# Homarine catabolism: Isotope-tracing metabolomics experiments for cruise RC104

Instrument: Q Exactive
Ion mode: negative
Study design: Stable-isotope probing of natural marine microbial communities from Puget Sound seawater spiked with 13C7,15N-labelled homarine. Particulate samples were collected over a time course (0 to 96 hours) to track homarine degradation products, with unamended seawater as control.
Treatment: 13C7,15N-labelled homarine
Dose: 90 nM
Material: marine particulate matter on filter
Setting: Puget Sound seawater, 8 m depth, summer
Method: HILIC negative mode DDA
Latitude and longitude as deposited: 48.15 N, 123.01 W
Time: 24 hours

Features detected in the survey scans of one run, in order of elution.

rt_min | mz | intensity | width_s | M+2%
19.42 | 211.2789 | 5.0e4 | 28 | -
19.42 | 232.9237 | 1.8e4 | 57 | -
19.42 | 73.0156 | 1.1e4 | 15 | -
19.44 | 184.0620 | 2.0e4 | 30 | -
19.44 | 107.0367 | 2.0e4 | 20 | -
19.44 | 177.0408 | 1.5e4 | 25 | -
19.44 | 159.0303 | 1.2e4 | 23 | -
19.44 | 108.0442 | 1.2e4 | 13 | -
19.46 | 212.0180 | 3.8e4 | 12 | -
19.46 | 254.9124 | 1.6e4 | 29 | -
19.46 | 191.0931 | 1.6e4 | 34 | -
19.49 | 131.0814 | 2.0e4 | 29 | -
19.51 | 173.1034 | 7.8e4 | 39 | -
19.51 | 94.9629 | 5.4e4 | 410 | -
19.51 | 174.9734 | 3.5e4 | 103 | -
19.51 | 149.0345 | 1.4e4 | 17 | -
19.51 | 147.0553 | 1.3e4 | 24 | -
19.51 | 112.9979 | 1.2e4 | 14 | -
19.53 | 237.1239 | 1.6e4 | 21 | -
19.53 | 143.0352 | 1.2e4 | 9 | -
19.57 | 157.0099 | 1.6e4 | 22 | -
19.59 | 212.8742 | 5.3e4 | 35 | -
19.59 | 211.2790 | 5.2e4 | 11 | -
19.59 | 61.0362 | 3.0e4 | 24 | -
19.59 | 179.0565 | 2.4e4 | 18 | -
19.59 | 225.0888 | 1.1e4 | 9 | -
19.61 | 200.9530 | 1.6e4 | 9 | -
19.61 | 92.9742 | 1.2e4 | 17 | -
19.63 | 61.0169 | 4.6e4 | 10 | -
19.63 | 274.9089 | 2.2e4 | 21 | -
19.63 | 322.9181 | 1.7e4 | 112 | -
19.63 | 99.0551 | 1.5e4 | 31 | -
19.65 | 122.9663 | 2.0e4 | 153 | -
19.65 | 298.9031 | 1.5e4 | 43 | -
19.70 | 220.9159 | 2.4e4 | 25 | -
19.70 | 158.0350 | 1.5e4 | 9 | -
19.70 | 304.8862 | 1.4e4 | 18 | -
19.74 | 230.9668 | 2.5e4 | 30 | -
19.74 | 63.9611 | 1.2e4 | 16 | -
19.74 | 62.9992 | 1.2e4 | 15 | -
